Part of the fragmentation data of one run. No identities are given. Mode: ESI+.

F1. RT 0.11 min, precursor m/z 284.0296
73.0473	38
91.0577	31
218.0241	60
268.0181	17
269.9774	100
270.0010	51

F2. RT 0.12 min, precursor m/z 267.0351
56.9583	15
57.0309	17
73.0475	87
91.0579	80
121.1008	25
131.0849	21
147.0804	41
149.0952	17
175.0754	76
193.0866	37
221.0808	100
227.0217	22
229.0007	28
267.0329	34

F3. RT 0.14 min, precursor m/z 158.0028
53.0393	7
78.9976	13
97.0081	28
106.9923	35
125.0027	100
141.0005	5

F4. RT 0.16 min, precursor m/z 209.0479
57.0705	21
73.0476	9
91.0581	10
93.0700	10
95.0859	12
121.1013	10
149.0452	10
149.1327	11
192.9806	12
193.0179	13
193.1222	11
203.9379	15
207.0328	23
209.0475	100

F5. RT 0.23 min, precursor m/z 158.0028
53.0393	5
78.9976	14
97.0081	27
106.9923	36
125.0027	100

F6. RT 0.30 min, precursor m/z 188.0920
72.9377	15
90.9482	11
102.9484	7
113.9639	15
116.9634	13
131.9742	10
134.9739	15
144.9582	4
146.9739	8
149.0446	5
156.9588	4
164.9845	100
167.0556	21

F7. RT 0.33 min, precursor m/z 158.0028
78.9976	13
97.0080	28
106.9922	38
125.0027	100

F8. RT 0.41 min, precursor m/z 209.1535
51.0576	3
57.0704	5
70.0656	5
83.0501	4
93.0704	4
107.0860	5
115.9703	4
121.1013	5
135.0809	5
135.1168	4
153.0914	4
181.0980	4
203.9383	10
209.1538	100

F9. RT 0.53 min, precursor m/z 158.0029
53.0393	4
78.9976	15
97.0081	28
106.9923	39
125.0027	100

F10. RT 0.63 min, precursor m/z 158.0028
78.9976	13
97.0080	28
106.9923	37
125.0027	100

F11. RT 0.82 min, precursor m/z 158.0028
75.9361	6
78.9976	13
97.0080	26
106.9922	37
116.9618	7
125.0026	100
134.9725	9

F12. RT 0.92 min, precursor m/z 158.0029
78.9976	13
97.0081	27
106.9923	40
125.0027	100

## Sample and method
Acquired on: Q Exactive HF
Preparation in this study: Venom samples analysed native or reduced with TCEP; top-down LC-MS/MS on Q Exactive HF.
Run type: pooled QC
Study: Top-down venomics of 12 turkish viper species
Accession: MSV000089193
